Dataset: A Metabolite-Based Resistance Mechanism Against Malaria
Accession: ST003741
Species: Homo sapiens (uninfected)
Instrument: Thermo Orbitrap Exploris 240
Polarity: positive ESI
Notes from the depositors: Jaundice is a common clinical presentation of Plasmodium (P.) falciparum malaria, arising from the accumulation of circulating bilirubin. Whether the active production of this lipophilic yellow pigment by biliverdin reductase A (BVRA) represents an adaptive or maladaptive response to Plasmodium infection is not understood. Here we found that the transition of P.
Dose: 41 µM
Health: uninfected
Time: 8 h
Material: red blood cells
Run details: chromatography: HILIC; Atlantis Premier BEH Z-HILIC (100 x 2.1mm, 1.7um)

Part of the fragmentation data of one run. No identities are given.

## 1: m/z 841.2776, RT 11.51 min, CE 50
m/z 534.7256; 100

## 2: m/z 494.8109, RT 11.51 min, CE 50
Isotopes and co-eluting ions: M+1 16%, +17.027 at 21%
m/z 58.8195; 84 / 72.7144; 100 / 100.1822; 88 / 117.0095; 83 / 472.7359; 90

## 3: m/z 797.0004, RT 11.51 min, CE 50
m/z 534.7265; 100

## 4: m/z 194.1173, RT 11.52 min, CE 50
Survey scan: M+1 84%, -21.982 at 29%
m/z 58.0652; 39 / 107.0493; 24 / 135.0439; 100 / 194.1170; 58

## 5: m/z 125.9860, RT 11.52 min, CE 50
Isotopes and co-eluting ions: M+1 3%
m/z 49.9563; 41 / 84.9600; 50 / 106.0507; 35 / 108.0444; 100

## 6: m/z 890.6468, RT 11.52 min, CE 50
m/z 1099.9138; 81 / 5051.8809; 100

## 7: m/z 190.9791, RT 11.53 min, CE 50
m/z 46.5321; 95 / 51.0873; 84 / 55.0869; 99 / 61.9495; 99 / 62.7873; 100 / 67.9561; 82 / 72.7453; 79 / 154.2909; 86

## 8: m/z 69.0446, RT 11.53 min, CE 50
m/z 49.8933; 10 / 69.0447; 100

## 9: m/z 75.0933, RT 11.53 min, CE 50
m/z 45.9831; 28 / 46.0650; 100 / 47.0683; 63 / 68.1583; 27

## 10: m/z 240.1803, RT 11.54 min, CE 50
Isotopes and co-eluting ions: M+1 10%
m/z 60.7414; 91 / 72.2936; 85 / 94.3008; 100 / 176.0637; 99

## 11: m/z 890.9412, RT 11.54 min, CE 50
m/z 482.5196; 100

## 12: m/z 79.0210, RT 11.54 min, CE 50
m/z 63.9977; 23 / 79.0208; 100

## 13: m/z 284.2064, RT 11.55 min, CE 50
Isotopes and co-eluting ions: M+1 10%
m/z 51.1186; 83 / 53.7191; 76 / 57.7802; 79 / 64.9498; 86 / 65.2510; 85 / 71.1649; 80 / 72.2621; 90 / 75.2264; 84 / 93.2492; 94 / 130.2189; 87 / 142.9121; 84 / 148.3014; 89 / 229.5518; 100 / 255.2985; 98

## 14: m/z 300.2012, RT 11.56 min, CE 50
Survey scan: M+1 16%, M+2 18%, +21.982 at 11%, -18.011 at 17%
m/z 64.4582; 68 / 64.4638; 82 / 79.7418; 85 / 83.0985; 100 / 89.0599; 81 / 94.6152; 83 / 105.7627; 79

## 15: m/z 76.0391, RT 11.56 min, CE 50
m/z 56.9884; 94 / 59.4474; 100

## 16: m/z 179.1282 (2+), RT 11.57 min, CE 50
m/z 67.0541; 24 / 70.0652; 27 / 84.0807; 100 / 85.0645; 21 / 92.0784; 28 / 124.0756; 17 / 137.3851; 14 / 147.6126; 24 / 152.0706; 32 / 179.1285; 36 / 228.1709; 45 / 229.1536; 25

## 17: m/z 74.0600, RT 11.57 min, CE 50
m/z 46.0651; 100

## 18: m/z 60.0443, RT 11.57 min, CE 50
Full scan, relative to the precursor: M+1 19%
m/z 42.0337; 3 / 43.0178; 37 / 60.0443; 100

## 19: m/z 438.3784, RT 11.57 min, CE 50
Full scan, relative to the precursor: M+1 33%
m/z 113.4225; 98 / 127.1705; 93 / 148.9906; 100 / 196.7542; 92

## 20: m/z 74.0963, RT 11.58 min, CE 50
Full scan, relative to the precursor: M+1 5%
m/z 46.0651; 11 / 74.0964; 100

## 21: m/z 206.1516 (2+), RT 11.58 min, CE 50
m/z 58.0651; 35 / 59.0729; 2 / 60.0807; 8 / 70.0651; 18 / 84.0807; 36 / 85.0646; 1 / 98.0962; 2 / 128.1071; 3 / 138.0912; 6 / 143.1543; 2 / 183.1492; 3 / 184.1572; 5 / 195.1487; 2 / 206.1519; 100 / 241.1543; 12

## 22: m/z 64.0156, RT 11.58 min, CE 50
m/z 41.2549; 100 / 46.1031; 86

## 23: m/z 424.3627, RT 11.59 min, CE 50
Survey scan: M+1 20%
m/z 73.1273; 89 / 83.2545; 85 / 90.7564; 100 / 133.5813; 97

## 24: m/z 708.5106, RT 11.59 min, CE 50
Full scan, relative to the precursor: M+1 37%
m/z 76.0733; 31 / 94.8643; 27 / 327.0776; 55 / 383.1440; 40 / 439.2095; 53 / 465.9037; 31 / 495.2675; 69 / 551.3307; 100 / 607.3917; 40

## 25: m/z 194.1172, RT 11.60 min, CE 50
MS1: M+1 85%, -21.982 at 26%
m/z 58.0651; 25 / 107.0494; 29 / 135.0439; 100 / 194.1167; 78

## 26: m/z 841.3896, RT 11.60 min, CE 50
m/z 451.2904; 100

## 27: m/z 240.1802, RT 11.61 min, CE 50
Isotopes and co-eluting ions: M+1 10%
m/z 69.9599; 76 / 91.4956; 72 / 95.3441; 84 / 98.5307; 75 / 124.5751; 79 / 184.8860; 85 / 191.0052; 100

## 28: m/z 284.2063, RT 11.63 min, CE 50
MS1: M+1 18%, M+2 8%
m/z 90.5510; 89 / 189.9459; 87 / 215.1959; 100 / 268.1045; 98

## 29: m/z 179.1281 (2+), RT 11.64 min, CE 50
m/z 58.0651; 8 / 60.0808; 10 / 67.0541; 25 / 70.0650; 44 / 84.0806; 100 / 85.0649; 11 / 92.0781; 21 / 96.0810; 9 / 142.0862; 6 / 147.6129; 19 / 152.0702; 24 / 169.0978; 9 / 179.1284; 53 / 183.1488; 17 / 210.1585; 6 / 228.1702; 40 / 229.1534; 27 / 340.2231; 16

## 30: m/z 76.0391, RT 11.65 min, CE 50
m/z 43.9843; 96 / 64.6315; 100

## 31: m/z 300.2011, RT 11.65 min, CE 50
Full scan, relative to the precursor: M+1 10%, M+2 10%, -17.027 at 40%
m/z 65.4642; 100 / 66.8291; 75 / 87.8613; 93 / 94.5471; 80 / 101.8268; 70 / 103.4106; 86 / 105.2427; 72 / 148.5305; 88 / 241.5215; 70

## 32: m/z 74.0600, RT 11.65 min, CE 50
m/z 46.0650; 100 / 74.0600; 6

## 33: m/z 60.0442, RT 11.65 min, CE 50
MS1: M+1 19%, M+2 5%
m/z 42.0337; 3 / 43.0178; 38 / 60.0443; 100

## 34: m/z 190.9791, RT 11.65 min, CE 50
m/z 44.1343; 69 / 46.3150; 74 / 54.3253; 78 / 55.2779; 87 / 62.1731; 77 / 105.9638; 100 / 116.2022; 80

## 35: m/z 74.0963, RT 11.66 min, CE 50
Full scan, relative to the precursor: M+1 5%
m/z 46.0650; 10 / 74.0964; 100

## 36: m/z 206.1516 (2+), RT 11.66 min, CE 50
m/z 58.0651; 32 / 59.0729; 3 / 60.0807; 10 / 70.0650; 16 / 84.0807; 35 / 98.0782; 1 / 128.1071; 4 / 130.0862; 1 / 138.0916; 4 / 144.1388; 2 / 183.1494; 5 / 184.1569; 6 / 206.1518; 100 / 240.1703; 2 / 241.1544; 12 / 284.1976; 1

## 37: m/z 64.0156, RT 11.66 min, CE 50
m/z 40.8224; 95 / 41.5932; 93 / 53.1133; 87 / 59.4772; 100 / 60.0810; 90

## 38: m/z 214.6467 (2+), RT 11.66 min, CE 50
m/z 53.3429; 86 / 67.5637; 89 / 111.5775; 100 / 116.9211; 82 / 127.6936; 88 / 132.2566; 98 / 225.2792; 95 / 260.0745; 93

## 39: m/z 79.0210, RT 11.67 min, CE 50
m/z 60.2351; 20 / 79.0212; 100

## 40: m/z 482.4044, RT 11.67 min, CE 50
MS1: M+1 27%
m/z 54.0256; 85 / 72.3456; 78 / 74.0350; 84 / 89.0596; 91 / 94.5513; 85 / 205.6681; 100 / 228.4325; 81

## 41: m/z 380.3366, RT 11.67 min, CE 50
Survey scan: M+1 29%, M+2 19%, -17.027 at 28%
m/z 166.8218; 100 / 175.8232; 85 / 278.9955; 85 / 351.7380; 80

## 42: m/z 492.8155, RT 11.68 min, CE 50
m/z 90.5334; 81 / 113.4743; 88 / 228.4371; 100 / 243.2051; 96 / 334.0111; 84 / 354.4615; 81 / 357.3802; 86

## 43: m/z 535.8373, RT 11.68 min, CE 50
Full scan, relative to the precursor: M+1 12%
m/z 96.7449; 78 / 105.2327; 100 / 168.4931; 79 / 264.6967; 81 / 269.1238; 91 / 481.4678; 88 / 521.2428; 85

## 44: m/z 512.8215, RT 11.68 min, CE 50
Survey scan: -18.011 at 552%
m/z 410.2899; 100 / 424.9115; 86

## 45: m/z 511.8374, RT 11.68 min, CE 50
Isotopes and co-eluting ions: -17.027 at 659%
m/z 102.7492; 79 / 126.4817; 100 / 133.0840; 86 / 264.4739; 86 / 293.0771; 78 / 330.5207; 87 / 448.0019; 95

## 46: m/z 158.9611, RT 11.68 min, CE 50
m/z 44.5844; 44 / 46.8940; 47 / 50.8555; 52 / 63.4451; 45 / 71.0555; 51 / 71.3999; 44 / 72.0806; 100 / 113.3305; 47 / 125.7287; 49 / 153.5518; 56

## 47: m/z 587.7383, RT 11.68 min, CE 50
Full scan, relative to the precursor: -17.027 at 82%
m/z 67.3343; 97 / 94.8499; 86 / 95.7557; 100 / 175.2618; 91 / 221.2896; 86 / 249.7991; 91 / 320.3112; 91

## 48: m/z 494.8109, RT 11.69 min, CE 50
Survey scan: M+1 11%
m/z 53.6925; 90 / 111.9571; 93 / 155.5600; 100

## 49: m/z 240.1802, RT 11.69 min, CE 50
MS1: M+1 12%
m/z 58.0651; 100 / 78.2806; 59 / 80.1873; 53 / 94.5786; 70 / 182.1800; 54

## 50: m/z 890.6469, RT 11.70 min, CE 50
m/z 570.4936; 100

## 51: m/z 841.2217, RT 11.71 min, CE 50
m/z 408.0093; 73 / 506.7601; 78 / 513.5051; 68 / 549.9199; 77 / 621.0608; 83 / 640.5433; 75 / 641.4790; 84 / 683.2348; 70 / 687.1984; 77 / 740.9326; 100 / 749.1682; 79 / 765.4619; 68 / 767.4333; 80 / 795.9827; 69 / 816.8084; 94 / 826.4005; 82

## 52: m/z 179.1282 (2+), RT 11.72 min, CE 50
m/z 60.0808; 9 / 67.0541; 21 / 70.0650; 38 / 84.0807; 100 / 85.0648; 16 / 92.0782; 22 / 96.0807; 9 / 97.0887; 9 / 124.0757; 9 / 142.0866; 8 / 147.6124; 23 / 152.0706; 26 / 169.0976; 9 / 179.1286; 43 / 183.1490; 20 / 228.1705; 39 / 229.1538; 27 / 340.2220; 14

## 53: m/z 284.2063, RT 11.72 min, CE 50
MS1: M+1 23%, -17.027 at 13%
m/z 53.9414; 80 / 70.3442; 81 / 86.2490; 81 / 92.5051; 78 / 100.5655; 75 / 107.3058; 80 / 107.8524; 100 / 132.7506; 84 / 263.5162; 78

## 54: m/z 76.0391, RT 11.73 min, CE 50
m/z 41.8861; 89 / 53.5960; 84 / 76.0393; 100

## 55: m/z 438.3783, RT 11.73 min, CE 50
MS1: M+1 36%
m/z 50.9801; 85 / 57.6908; 79 / 58.4085; 89 / 67.0936; 100 / 113.0896; 92 / 177.7262; 98

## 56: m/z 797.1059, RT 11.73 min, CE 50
m/z 712.0633; 100

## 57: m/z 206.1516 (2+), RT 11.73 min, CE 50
m/z 58.0651; 36 / 59.0729; 3 / 60.0807; 10 / 70.0651; 19 / 84.0807; 37 / 85.0648; 2 / 98.0965; 3 / 128.1068; 3 / 130.0862; 2 / 138.0912; 5 / 183.1496; 5 / 184.1571; 6 / 195.1485; 2 / 206.1518; 100 / 240.1710; 2 / 241.1546; 14

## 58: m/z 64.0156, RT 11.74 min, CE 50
m/z 41.8439; 86 / 56.4002; 100 / 57.5936; 92 / 61.3137; 85

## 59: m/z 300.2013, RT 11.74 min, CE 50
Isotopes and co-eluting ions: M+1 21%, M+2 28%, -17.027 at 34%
m/z 57.8162; 90 / 77.0579; 96 / 157.2622; 100 / 258.2622; 85

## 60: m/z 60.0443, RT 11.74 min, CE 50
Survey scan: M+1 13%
m/z 43.0178; 39 / 60.0443; 100
